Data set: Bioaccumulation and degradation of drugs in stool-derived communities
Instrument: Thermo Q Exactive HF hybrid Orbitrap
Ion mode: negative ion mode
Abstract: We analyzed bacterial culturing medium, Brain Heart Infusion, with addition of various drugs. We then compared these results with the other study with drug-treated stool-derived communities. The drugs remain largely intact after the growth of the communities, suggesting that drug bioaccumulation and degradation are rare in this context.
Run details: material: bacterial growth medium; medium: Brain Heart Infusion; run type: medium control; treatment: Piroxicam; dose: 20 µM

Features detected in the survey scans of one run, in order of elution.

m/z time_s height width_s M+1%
370.199 115 1.7e5 4 -
479.062 115 1.6e5 3 -
267.010 115 1.5e5 16 -
112.040 115 1.4e5 6 -
331.022 115 1.3e5 9 -
361.162 115 9.0e5 5 21
152.023 115 8.0e5 3 -
188.092 115 6.3e5 9 -
200.092 115 6.3e5 8 14
296.957 115 3.1e5 3 -
505.267 115 2.9e5 3 -
113.803 115 2.6e5 3 -
108.019 115 2.5e5 3 -
285.084 115 2.4e5 3 -
167.001 115 2.3e5 10 -
228.068 115 2.1e5 4 -
113.806 115 2.1e5 3 -
226.145 115 2.0e5 3 -
385.125 115 1.7e5 4 -
135.970 115 1.6e5 15 -
302.564 115 1.6e5 2 -
396.117 115 1.5e5 4 -
459.156 115 1.4e5 6 -
249.019 115 1.3e5 6 -
263.081 116 1.3e6 5 19
265.019 116 1.2e6 3 -
429.145 116 7.7e5 3 17
472.194 116 6.9e5 4 24
172.097 116 5.8e5 4 -
353.068 116 5.1e5 2 -
132.056 116 5.0e5 3 -
425.205 116 4.1e5 3 -
303.060 116 3.8e5 2 -
477.197 116 3.2e5 4 -
327.029 116 3.0e5 6 -
385.148 116 2.5e5 3 -
552.200 116 2.2e5 3 -
351.093 116 2.1e5 3 -
325.081 116 2.1e5 5 -
204.070 116 1.9e5 3 -
